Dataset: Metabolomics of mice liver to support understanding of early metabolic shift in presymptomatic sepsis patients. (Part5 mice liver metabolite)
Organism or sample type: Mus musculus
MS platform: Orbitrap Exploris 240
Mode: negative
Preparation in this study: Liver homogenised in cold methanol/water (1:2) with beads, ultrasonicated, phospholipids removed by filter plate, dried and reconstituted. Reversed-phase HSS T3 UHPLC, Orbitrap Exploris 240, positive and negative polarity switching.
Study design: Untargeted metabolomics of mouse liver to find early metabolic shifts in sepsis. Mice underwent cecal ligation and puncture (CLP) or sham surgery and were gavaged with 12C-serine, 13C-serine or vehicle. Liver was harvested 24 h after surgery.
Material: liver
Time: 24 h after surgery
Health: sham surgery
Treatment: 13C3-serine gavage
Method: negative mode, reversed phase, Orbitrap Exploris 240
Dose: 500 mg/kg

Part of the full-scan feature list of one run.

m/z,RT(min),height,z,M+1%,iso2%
221.843,6.22,5.7e4,-,-,-
501.218,6.22,5.0e4,-,-,-
429.161,6.22,4.7e4,-,-,-
149.887,6.24,9.6e4,-,-,-
205.840,6.24,5.5e4,-,-,-
368.146,6.24,4.7e4,-,-,-
406.050,6.25,2.8e5,-,-,-
322.141,6.25,2.8e5,1,13,-
436.134,6.25,2.4e5,-,-,-
358.117,6.25,2.0e5,-,-,-
396.021,6.25,2.0e5,-,-,-
757.437,6.25,1.3e5,1,39,-
400.134,6.25,1.3e5,-,-,-
341.183,6.25,1.1e5,-,-,-
402.150,6.25,1.1e5,-,-,-
385.993,6.25,9.4e4,-,-,-
322.118,6.25,8.8e4,-,-,-
791.959,6.25,8.6e4,2,111,-
288.157,6.25,8.4e4,-,-,-
398.018,6.25,6.1e4,-,-,-
254.115,6.25,5.1e4,-,-,-
366.180,6.26,3.3e5,-,-,-
309.109,6.26,1.6e5,-,-,-
713.351,6.26,1.1e5,-,-,-
368.177,6.26,1.0e5,-,-,-
376.209,6.26,1.0e5,-,-,-
315.096,6.26,8.9e4,-,-,-
347.033,6.26,7.6e4,-,-,-
392.031,6.26,6.9e4,-,-,-
330.204,6.26,6.4e4,-,-,-
706.390,6.27,2.1e5,1,33,-
635.341,6.27,1.6e5,1,44,-
480.189,6.27,1.0e5,-,-,-
407.157,6.27,9.3e4,-,-,-
417.229,6.27,8.0e4,-,-,-
759.891,6.27,5.5e4,-,-,-
381.109,6.28,2.6e5,-,-,-
356.086,6.28,1.7e5,-,-,-
286.087,6.28,1.5e5,-,-,-
318.113,6.28,1.2e5,-,-,-
360.178,6.28,7.4e4,-,-,-
164.072,6.28,6.0e4,-,-,-
323.125,6.28,5.9e4,-,-,-
338.149,6.29,2.9e5,-,-,-
599.227,6.29,7.6e4,-,-,-
358.198,6.29,7.3e4,-,-,-
273.146,6.30,3.5e5,1,14,-
311.943,6.30,1.6e5,-,-,-
372.214,6.30,1.3e5,-,-,-
587.230,6.30,1.0e5,-,-,-
301.914,6.30,9.0e4,-,-,-
511.211,6.30,7.2e4,-,-,-
303.912,6.30,5.1e4,-,-,-
717.857,6.30,4.8e4,-,-,-
530.356,6.31,2.9e5,-,-,-
671.385,6.31,2.8e5,-,-,-
509.214,6.31,2.1e5,-,-,-
346.198,6.31,2.1e5,-,-,-
532.336,6.31,1.9e5,-,-,-
336.170,6.31,1.9e5,-,-,-
414.186,6.31,1.6e5,-,-,-
158.082,6.31,1.3e5,-,-,-
473.237,6.31,1.1e5,-,-,-
789.317,6.31,1.0e5,-,-,-
536.233,6.31,6.9e4,-,-,-
810.383,6.31,5.2e4,-,-,-
542.245,6.31,5.0e4,-,-,-
102.949,6.32,3.5e5,-,-,-
354.021,6.32,3.3e5,-,-,-
319.052,6.32,2.9e5,-,-,-
343.149,6.32,2.8e5,-,-,-
297.143,6.32,2.6e5,-,-,-
355.028,6.32,2.5e5,-,-,-
356.018,6.32,2.2e5,-,-,-
328.073,6.32,2.2e5,-,-,-
498.341,6.32,1.8e5,-,-,-
372.083,6.32,1.7e5,-,-,-
357.025,6.32,1.4e5,-,-,-
345.125,6.32,1.4e5,-,-,-
370.084,6.32,1.2e5,-,-,-
475.011,6.32,1.2e5,-,-,-
387.056,6.32,1.2e5,-,-,-
318.044,6.32,1.1e5,-,-,-
365.131,6.32,1.1e5,-,-,-
397.068,6.32,1.1e5,-,-,-
442.065,6.32,1.0e5,-,-,-
321.049,6.32,1.0e5,-,-,-
230.153,6.32,9.4e4,-,-,-
378.035,6.32,7.7e4,-,-,-
362.054,6.32,7.3e4,-,-,-
515.238,6.32,7.3e4,-,-,-
333.076,6.32,7.1e4,-,-,-
358.084,6.32,6.3e4,-,-,-
316.152,6.32,6.2e4,-,-,-
817.932,6.32,6.1e4,2,83,-
377.027,6.32,6.0e4,-,-,-
265.133,6.32,5.4e4,-,-,-
338.167,6.32,5.0e4,-,-,-
390.167,6.33,2.1e5,1,24,-
267.081,6.33,1.2e5,-,-,-
